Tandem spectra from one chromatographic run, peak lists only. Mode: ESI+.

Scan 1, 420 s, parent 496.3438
86.097 31
104.108 180
124.999 75
184.074 999
185.076 71
313.273 37
478.329 50
479.328 32
496.340 215

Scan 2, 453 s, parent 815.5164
815.513 999

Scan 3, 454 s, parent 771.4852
771.485 999

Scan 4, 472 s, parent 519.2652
433.156 39
517.378 49
519.264 999

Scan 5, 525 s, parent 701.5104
95.084 64
123.116 65
313.275 58
575.504 514
576.508 260
577.512 65
659.220 41
659.287 999
660.293 406
661.294 163

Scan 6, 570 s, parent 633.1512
633.150 999

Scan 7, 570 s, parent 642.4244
642.423 999

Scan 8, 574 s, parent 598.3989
200.954 54
595.465 94
596.478 68
598.398 999

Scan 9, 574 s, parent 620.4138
289.945 58
331.953 129
393.970 197
413.978 129
415.974 108
455.990 227
457.984 92
475.993 232
477.990 400
478.989 63
540.006 999
541.009 103
558.014 304
620.407 82

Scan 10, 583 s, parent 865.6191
745.469 85
746.475 64
865.626 999

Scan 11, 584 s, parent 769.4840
195.000 128
226.948 60
491.265 184
519.291 80
769.484 999

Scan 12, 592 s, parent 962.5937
521.305 11
681.345 66
682.352 17
683.358 50
684.370 23
736.534 16
737.535 11
799.532 15
800.537 13
962.588 999

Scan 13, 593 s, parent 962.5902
681.343 72
682.350 16
683.363 76
684.367 15
685.368 11
736.534 19
737.542 10
799.528 22
800.536 12
962.590 999

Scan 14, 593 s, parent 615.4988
109.100 111
121.102 146
133.104 107
135.116 102
159.116 88
161.136 95
261.221 301
335.258 408
337.277 324
338.278 139
541.458 87
597.484 223
598.491 90
615.498 999

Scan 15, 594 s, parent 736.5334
482.311 11
736.533 999

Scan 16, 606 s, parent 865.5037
519.295 71
520.287 41
797.517 999
798.521 535
799.525 147

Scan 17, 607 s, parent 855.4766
519.289 114
797.518 999
798.519 528
799.526 119

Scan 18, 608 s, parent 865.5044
519.297 77
520.298 38
559.285 45
797.515 999
798.521 598
799.527 147
800.534 35

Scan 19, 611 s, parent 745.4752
148.998 99
170.981 41
195.006 56
301.210 119
325.219 43
467.256 106
489.238 69
621.481 62
622.495 62
623.503 44
742.498 72
743.453 59
745.477 999

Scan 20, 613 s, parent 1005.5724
937.584 999
938.594 524
939.593 178

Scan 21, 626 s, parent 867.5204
519.293 52
521.308 45
799.533 999
800.537 568
801.539 139
802.543 31
821.521 38

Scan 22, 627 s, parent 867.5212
519.297 57
520.295 31
521.298 33
799.533 999
800.536 597
801.539 201
802.545 31
821.531 38

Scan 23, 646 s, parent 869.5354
521.305 79
522.308 33
561.299 38
745.477 51
801.549 999
802.554 563
803.557 142
804.559 33
823.534 61

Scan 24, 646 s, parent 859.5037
521.307 58
746.474 31
801.548 999
802.550 491
803.550 192
857.573 30

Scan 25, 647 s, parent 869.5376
216.920 37
218.920 40
521.306 57
745.482 88
801.548 999
802.551 541
803.555 115
823.530 37

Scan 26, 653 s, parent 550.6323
298.346 53
550.631 999

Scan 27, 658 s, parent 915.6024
216.923 60
226.951 67
354.896 59
659.365 70
660.369 73
661.363 54
745.479 276
746.483 200
747.494 66
861.476 56
915.600 999

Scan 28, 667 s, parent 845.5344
216.925 48
226.948 36
521.308 64
777.549 999
778.554 451
779.555 132

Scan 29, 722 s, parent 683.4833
216.923 56
226.951 53
295.895 45
317.877 93
436.938 43
476.931 46
559.515 43
615.495 999
616.497 347
617.502 131

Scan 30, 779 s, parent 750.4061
148.998 118
216.924 47
226.954 57
625.513 87
709.381 999
710.384 828
711.379 539
712.380 267
713.391 49
747.486 50

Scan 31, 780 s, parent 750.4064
148.997 96
625.518 40
709.382 999
710.383 490
711.378 482
712.379 168
713.387 39
747.498 64
748.494 51

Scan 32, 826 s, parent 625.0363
477.990 41
540.006 104
558.017 39
622.029 999
623.031 181

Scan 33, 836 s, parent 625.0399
477.990 44
540.005 105
558.017 38
622.029 999
623.031 186

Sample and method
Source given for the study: food metagenome
Instrument: maXis
Time: Day 5
Material: tomato
Method: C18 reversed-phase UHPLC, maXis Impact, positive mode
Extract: ethanol
Study: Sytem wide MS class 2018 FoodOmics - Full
